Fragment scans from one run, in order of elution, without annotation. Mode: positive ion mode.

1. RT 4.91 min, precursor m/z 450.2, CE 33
strong (>30%): 415.3 433.4
medium (5-30%): 432.7

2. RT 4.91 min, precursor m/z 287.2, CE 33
strong (>30%): 269.4 270.3
medium (5-30%): 88.0 102.0 106.0 244.3
weak (<5%): 268.3

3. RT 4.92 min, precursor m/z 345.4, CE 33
strong (>30%): 326.7 327.3 328.3
medium (5-30%): 209.2 217.1 261.3 269.6 281.1 291.1 299.2 300.3 303.5 309.4 310.4 312.6
weak (<5%): 262.6 273.7 313.4 314.4

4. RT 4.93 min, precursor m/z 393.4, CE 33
strong (>30%): 361.4
medium (5-30%): 362.4

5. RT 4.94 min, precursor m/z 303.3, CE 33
strong (>30%): 285.2
medium (5-30%): 177.2 187.2 227.2 245.1 256.2 259.2 267.3

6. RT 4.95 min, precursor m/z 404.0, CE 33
strong (>30%): 387.2

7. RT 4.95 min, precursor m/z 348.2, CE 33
strong (>30%): 212.9
medium (5-30%): 195.1 295.2 313.0

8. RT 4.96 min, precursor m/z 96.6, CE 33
strong (>30%): 96.9
weak (<5%): 69.1

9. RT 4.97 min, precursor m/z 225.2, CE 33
strong (>30%): 100.0
medium (5-30%): 101.1 143.1 207.2

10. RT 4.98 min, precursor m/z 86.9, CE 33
strong (>30%): 86.9
weak (<5%): 68.9

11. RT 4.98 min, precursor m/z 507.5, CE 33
strong (>30%): 327.2
medium (5-30%): 203.1 328.3 329.3

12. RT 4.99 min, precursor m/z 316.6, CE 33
strong (>30%): 105.9 298.4
medium (5-30%): 280.3 299.5
weak (<5%): 106.9 281.3

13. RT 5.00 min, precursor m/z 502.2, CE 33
strong (>30%): 287.3 305.2
medium (5-30%): 269.4 449.3 467.3

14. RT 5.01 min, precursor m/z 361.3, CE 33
strong (>30%): 219.1 298.5 343.4
medium (5-30%): 220.2 299.5 342.7 344.5

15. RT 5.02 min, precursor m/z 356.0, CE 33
strong (>30%): 197.1 338.1
medium (5-30%): 161.0 195.0 285.0 303.2 320.5 321.4 337.4
weak (<5%): 339.2

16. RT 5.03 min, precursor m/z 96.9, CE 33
strong (>30%): 96.9
weak (<5%): 69.0

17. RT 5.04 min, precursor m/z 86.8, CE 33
strong (>30%): 86.9
weak (<5%): 68.9

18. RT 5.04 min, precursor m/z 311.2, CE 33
strong (>30%): 237.1 255.2 293.2

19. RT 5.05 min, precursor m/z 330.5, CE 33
strong (>30%): 312.4
medium (5-30%): 106.0 286.5 294.1 295.2 313.4
weak (<5%): 276.2

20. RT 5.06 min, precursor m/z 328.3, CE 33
strong (>30%): 293.2
medium (5-30%): 275.2

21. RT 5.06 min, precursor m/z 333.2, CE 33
strong (>30%): 263.2 315.2
medium (5-30%): 264.2 277.2 314.3 316.4

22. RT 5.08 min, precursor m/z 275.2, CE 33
strong (>30%): 239.2 257.2
medium (5-30%): 119.0 123.0 133.1 135.1 145.0 147.0 157.0 159.0 173.2 183.1 187.1 191.1 197.1 199.1 201.2 213.4 217.2
weak (<5%): 108.9 137.1 175.2

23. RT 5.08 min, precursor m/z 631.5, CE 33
strong (>30%): 469.5
medium (5-30%): 470.4
weak (<5%): 381.3

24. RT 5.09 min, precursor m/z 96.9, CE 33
strong (>30%): 95.9 96.9

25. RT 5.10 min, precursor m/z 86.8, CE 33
strong (>30%): 86.9
medium (5-30%): 85.8

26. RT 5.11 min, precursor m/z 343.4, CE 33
strong (>30%): 325.3 326.2
medium (5-30%): 134.1 135.1 189.1 219.3 220.1 221.2 245.2 259.3 284.2 297.3 307.4 310.6 311.4 324.4
weak (<5%): 275.2 283.0 312.4 313.5

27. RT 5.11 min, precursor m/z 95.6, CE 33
strong (>30%): 95.9
medium (5-30%): 95.0

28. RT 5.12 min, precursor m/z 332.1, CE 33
strong (>30%): 314.9
medium (5-30%): 149.0

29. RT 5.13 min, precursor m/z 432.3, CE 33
strong (>30%): 415.2

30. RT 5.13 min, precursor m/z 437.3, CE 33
strong (>30%): 303.2
medium (5-30%): 304.3 407.3 418.7 419.3

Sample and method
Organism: Nicotiana tabacum
Sample: strain: White Burley; material: leaf; method: LC-MS positive ion mode, Thermo LTQ
Dataset: M-CMV infected Nicotiana tabacum
Accession: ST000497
